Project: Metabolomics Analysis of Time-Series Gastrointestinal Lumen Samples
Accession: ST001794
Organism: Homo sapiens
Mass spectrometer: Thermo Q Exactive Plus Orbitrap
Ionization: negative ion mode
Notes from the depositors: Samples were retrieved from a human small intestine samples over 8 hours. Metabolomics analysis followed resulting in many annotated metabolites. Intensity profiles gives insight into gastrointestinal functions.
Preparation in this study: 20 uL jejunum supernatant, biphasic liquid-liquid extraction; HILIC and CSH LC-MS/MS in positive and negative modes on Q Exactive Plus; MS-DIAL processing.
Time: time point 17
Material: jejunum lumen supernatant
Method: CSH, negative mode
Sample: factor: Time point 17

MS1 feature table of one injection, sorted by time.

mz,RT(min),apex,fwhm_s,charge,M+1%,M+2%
358.9442,0.56,9.0e4,4,-,-,-
276.9413,0.56,8.3e4,3,-,-,-
234.9193,0.57,4.4e5,53,-,-,-
541.3179,0.57,3.4e5,4,-,-,-
377.0838,0.57,1.8e5,3,-,-,-
275.1642,0.57,1.8e5,2,-,-,-
313.2367,0.57,9.2e4,2,-,-,-
311.8999,0.57,8.2e4,9,-,-,-
212.0136,0.58,6.5e5,2,-,-,-
377.2710,0.58,1.4e5,6,-,-,-
370.8666,0.58,9.6e4,7,-,-,-
311.2213,0.58,9.0e4,6,-,-,-
521.2915,0.59,8.1e4,3,-,-,-
496.8883,0.59,7.7e4,7,-,-,-
558.3184,0.59,2.7e5,2,-,-,-
497.2916,0.59,1.3e5,2,-,-,-
175.9514,0.59,1.2e5,8,-,-,-
114.9345,0.60,3.8e5,18,-,-,-
359.1827,0.60,2.9e5,2,-,-,-
451.1432,0.60,1.3e5,2,-,-,-
242.9840,0.60,8.6e4,7,-,-,-
539.3020,0.61,2.3e5,2,-,-,-
202.9858,0.61,1.6e5,6,-,-,-
125.8983,0.61,1.3e5,3,-,-,-
445.2197,0.61,1.2e5,2,-,-,-
309.2056,0.61,1.1e5,2,-,-,-
132.8661,0.61,1.0e5,4,-,-,-
255.1950,0.61,9.1e4,3,-,-,-
239.0583,0.62,4.9e5,2,-,-,-
223.0268,0.62,3.4e5,2,-,-,-
177.9473,0.62,1.0e5,3,-,-,-
191.1061,0.62,9.6e4,2,-,-,-
199.1689,0.63,1.2e5,3,-,-,-
212.1089,0.63,9.9e4,3,-,-,-
116.0236,0.63,8.4e4,3,-,-,-
293.8898,0.63,8.3e4,6,-,-,-
294.8864,0.63,8.1e4,2,-,-,-
144.9728,0.64,2.3e5,40,-,-,-
243.1951,0.64,1.6e5,2,-,-,-
293.2108,0.64,1.2e5,1,-,-,-
